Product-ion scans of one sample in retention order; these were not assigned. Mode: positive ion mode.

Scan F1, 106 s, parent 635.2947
strong (>30%): 231.113 243.135 158.097
medium (5-30%): 214.089 351.156 387.177 339.161 321.147 369.165 244.136 232.114 188.068 197.128 192.065 340.166 215.090
weak (<5%): 220.060 352.160 388.179 144.103 159.098 168.083

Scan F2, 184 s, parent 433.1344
strong (>30%): 127.040 279.134
medium (5-30%): 129.102 70.067 230.139 280.137 158.115 166.091 128.041
weak (<5%): 182.084 212.094 86.097 188.069 103.039 120.080 431.177 213.124 157.096 233.126 273.144 194.116 213.098

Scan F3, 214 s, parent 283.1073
strong (>30%): 211.086 185.071 239.081
medium (5-30%): 283.108 167.061 223.086 235.086 212.090 267.109 186.076 169.075 270.053 247.089 222.079 193.073 213.063
weak (<5%): 237.101 206.084 236.095 249.103 207.093 138.057

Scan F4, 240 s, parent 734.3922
strong (>30%): 213.123
medium (5-30%): 387.192 214.127 468.247 359.195 369.182 341.185 486.260 438.237 377.206 264.123 405.202
weak (<5%): 339.169 469.251 504.270 360.202 487.260 116.072 312.191 388.196 680.361 522.282

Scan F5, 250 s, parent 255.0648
strong (>30%): 255.064 199.071
medium (5-30%): 227.068 158.099 146.061 137.024 153.071 237.061 209.066 182.097 182.072 181.067 149.017 147.052

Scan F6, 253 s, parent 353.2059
strong (>30%): 221.129 353.207 175.123
medium (5-30%): 151.075 222.130 193.133 107.059 176.126 239.138 188.070 351.188 119.048
weak (<5%): 220.136 221.080 238.138 146.060 277.191

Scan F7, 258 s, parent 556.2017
strong (>30%): 309.086 413.144 396.119 327.097 378.107 395.133
medium (5-30%): 196.060 441.140 423.129 291.076 310.089 414.148 397.121 347.114 330.089 442.144 326.115 424.122 299.103 328.101 379.110 344.123

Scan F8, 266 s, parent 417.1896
strong (>30%): 309.086 291.075
medium (5-30%): 327.096 299.101 310.088 281.091 398.133 263.080 158.096 227.081 255.075 237.065 279.076 251.079 182.060 326.112 328.100 235.085 213.064 292.078
weak (<5%): 229.060 399.135

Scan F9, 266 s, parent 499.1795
strong (>30%): 309.084 356.123 327.095
medium (5-30%): 338.112 384.115 136.076 310.088 357.124 291.076 339.117 299.104 266.093 366.106 499.186 188.069 181.095 497.192 407.133 382.065 328.099 146.062 132.083

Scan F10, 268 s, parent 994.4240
strong (>30%): 205.096 606.252 588.243 419.191 273.122 306.143 301.117 188.070 136.075 994.424 607.256 402.166 318.144
medium (5-30%): 374.169 159.092 623.280 976.411 589.244 562.259 420.193 605.267 384.156

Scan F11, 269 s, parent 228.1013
strong (>30%): 182.096 180.079 165.070
medium (5-30%): 167.073 228.101 115.053 181.087 183.097 155.081 168.080
weak (<5%): 166.071 133.065

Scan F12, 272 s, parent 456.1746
strong (>30%): 299.102 327.096 376.128 424.150 309.085 406.135 279.076
medium (5-30%): 281.091 328.098 251.081 300.105 377.132 263.080 407.140 261.063 425.151 310.088 291.076 280.080 233.069 283.073 213.066

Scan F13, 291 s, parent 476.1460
strong (>30%): 309.085 327.096 458.134
medium (5-30%): 299.101 291.075 310.088 281.090 459.138 255.074 476.147 328.099 227.081 263.079 251.081 300.105 237.063 279.075
weak (<5%): 410.116 386.114 292.078 282.092 382.137

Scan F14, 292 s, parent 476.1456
strong (>30%): 309.085 327.096
medium (5-30%): 458.135 291.074 299.101 310.089 281.090 255.075 476.144 227.080 459.138 328.100 263.080 251.081 237.064 292.078
weak (<5%): 279.075 386.116 300.104 410.119 382.136 265.060

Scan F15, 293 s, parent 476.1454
strong (>30%): 309.085 327.095
medium (5-30%): 291.075 299.101 310.088 458.135 281.091 255.074 227.081 263.080 476.144 292.078 328.100 459.139 237.064 251.080 300.105 265.059 386.115
weak (<5%): 279.073 229.060 282.093

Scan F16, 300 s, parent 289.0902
strong (>30%): 287.053 127.038 109.029
medium (5-30%): 153.018 258.056 97.032 213.045
weak (<5%): 152.992 85.029

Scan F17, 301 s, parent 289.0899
strong (>30%): 127.039 287.052
medium (5-30%): 109.030 153.020 81.034 97.027 169.049 128.043 103.039 99.044
weak (<5%): 85.031

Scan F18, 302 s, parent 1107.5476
strong (>30%): 439.355 421.344 457.364 163.060 440.357 289.089
medium (5-30%): 458.367 422.348 141.018 615.389 229.070 159.029 597.378 145.051 403.332 381.311 423.357 571.394 441.366 589.410 233.187 553.386

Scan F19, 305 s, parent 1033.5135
strong (>30%): 497.360 437.338 515.369 163.060 498.363
medium (5-30%): 419.328 438.344 479.350 455.350 516.374 141.018 379.297 145.050 467.350 231.173 149.132 321.080 439.330 420.333 201.165 480.352 159.029

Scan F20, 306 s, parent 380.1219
strong (>30%): 263.080
medium (5-30%): 281.091 264.083 309.085 206.084 235.086 291.073
weak (<5%): 207.091 282.091 310.088 180.080 380.119 232.060 205.075

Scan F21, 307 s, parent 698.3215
strong (>30%): 109.028 169.049 439.355 457.364 127.038 421.344 229.070
medium (5-30%): 141.018 440.358 458.368 163.059 139.039 422.350 145.049 289.089 159.028 203.180 110.032 219.173 381.312 97.029 177.163

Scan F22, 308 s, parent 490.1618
strong (>30%): 299.102 327.096 458.136 309.086 281.091
medium (5-30%): 328.097 459.139 300.105 251.081 440.126 310.090 412.130 283.069 282.093 291.076 255.078 279.073
weak (<5%): 213.064 474.163 460.134 195.055 237.067

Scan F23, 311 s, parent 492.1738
strong (>30%): 285.160 309.085 376.201
medium (5-30%): 327.093 291.077 310.091 286.164 474.168 299.107 377.203 281.093 216.090 492.177 255.077 237.064 263.082 475.164 229.060
weak (<5%): 328.102 292.078 287.169 430.188

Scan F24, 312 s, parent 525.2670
strong (>30%): 136.075 235.144 299.137 263.137
medium (5-30%): 319.143 327.131 171.150 410.182 199.144 137.079 236.147 300.139 362.206 264.145 320.150 309.088
weak (<5%): 190.121 411.182 328.135 353.187 426.202 72.083

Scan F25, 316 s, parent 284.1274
strong (>30%): 182.096 210.091
medium (5-30%): 165.070 180.081 183.100 167.072 256.132 181.086 211.093
weak (<5%): 228.102 115.056 166.072

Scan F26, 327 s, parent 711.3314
strong (>30%): 169.050 109.029 439.356 127.038
medium (5-30%): 421.347 457.368 331.102 141.018 458.372 440.354 139.041 219.175 170.056 211.060 422.350 145.048 189.165 110.033 129.055 203.180 263.201 175.151

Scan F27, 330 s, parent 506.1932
strong (>30%): 327.099 299.103 474.166 309.089 475.171
medium (5-30%): 281.091 328.101 300.107 456.156 283.060 428.156 310.087 457.161 251.082 282.097 195.057 263.080 291.078 476.171 279.079
weak (<5%): 213.065 255.080

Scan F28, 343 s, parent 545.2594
strong (>30%): 279.057 423.083 499.237 499.740 497.081
medium (5-30%): 191.039 441.092 500.240 381.072 498.090 280.060 203.179 229.194 173.131 363.059 201.165 437.059 270.052 508.238 221.050 508.741 261.026

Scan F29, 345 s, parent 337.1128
strong (>30%): 263.082
medium (5-30%): 281.092 264.085 206.085 309.087 235.088 207.094
weak (<5%): 291.077 282.097 205.074

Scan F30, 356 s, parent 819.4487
strong (>30%): 819.450
medium (5-30%): 361.077

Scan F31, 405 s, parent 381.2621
strong (>30%): 381.263
medium (5-30%): 130.085 363.249 84.081 129.102
weak (<5%): 147.111

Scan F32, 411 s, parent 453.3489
strong (>30%): 175.124
medium (5-30%): 313.273 282.279 176.127 279.233 263.081 281.094 95.085 137.132
weak (<5%): 209.156 81.072 264.082 109.101 107.087 135.115 149.137 261.227 123.117 173.133 223.170 67.056 283.283

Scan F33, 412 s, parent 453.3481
strong (>30%): 175.124
medium (5-30%): 313.275 176.129 282.277 263.081 279.228 95.087 314.270 123.117
weak (<5%): 109.103 137.133 149.130 81.070 107.085 123.081

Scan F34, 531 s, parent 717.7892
strong (>30%): 311.296
medium (5-30%): 312.300 133.087 177.110 144.075 166.088 188.101 377.208
weak (<5%): 102.066 232.134

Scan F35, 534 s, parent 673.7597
strong (>30%): 311.294
medium (5-30%): 133.087 312.302 177.113 89.062 166.092 124.083 421.239

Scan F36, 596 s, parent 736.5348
strong (>30%): 736.533

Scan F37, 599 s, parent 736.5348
strong (>30%): 736.533
weak (<5%): 736.434 735.511

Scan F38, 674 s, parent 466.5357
strong (>30%): 466.535

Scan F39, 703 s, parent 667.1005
strong (>30%): 667.105
medium (5-30%): 591.366

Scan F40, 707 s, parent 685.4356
strong (>30%): 685.436
weak (<5%): 553.328

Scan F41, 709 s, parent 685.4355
strong (>30%): 685.436
weak (<5%): 685.313 685.554

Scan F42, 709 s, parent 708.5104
strong (>30%): 607.392 551.329 663.456 495.266 608.394 552.330
medium (5-30%): 664.454 496.268 203.052 665.470 439.205 553.337 609.406
weak (<5%): 440.205

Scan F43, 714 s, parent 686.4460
strong (>30%): 686.448
medium (5-30%): 423.265 670.780 671.773
weak (<5%): 481.297 683.438 671.455 87.045 417.245 671.115

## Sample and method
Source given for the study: food metagenome
Acquired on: maXis
Preparation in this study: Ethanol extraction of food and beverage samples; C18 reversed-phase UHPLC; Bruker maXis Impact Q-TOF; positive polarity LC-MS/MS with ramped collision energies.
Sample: material: food and beverage; method: C18 RP-UHPLC, Bruker maXis Impact Q-TOF, positive mode LC-MS/MS; extract: ethanol
Study: Global Foodomics dataset 3500
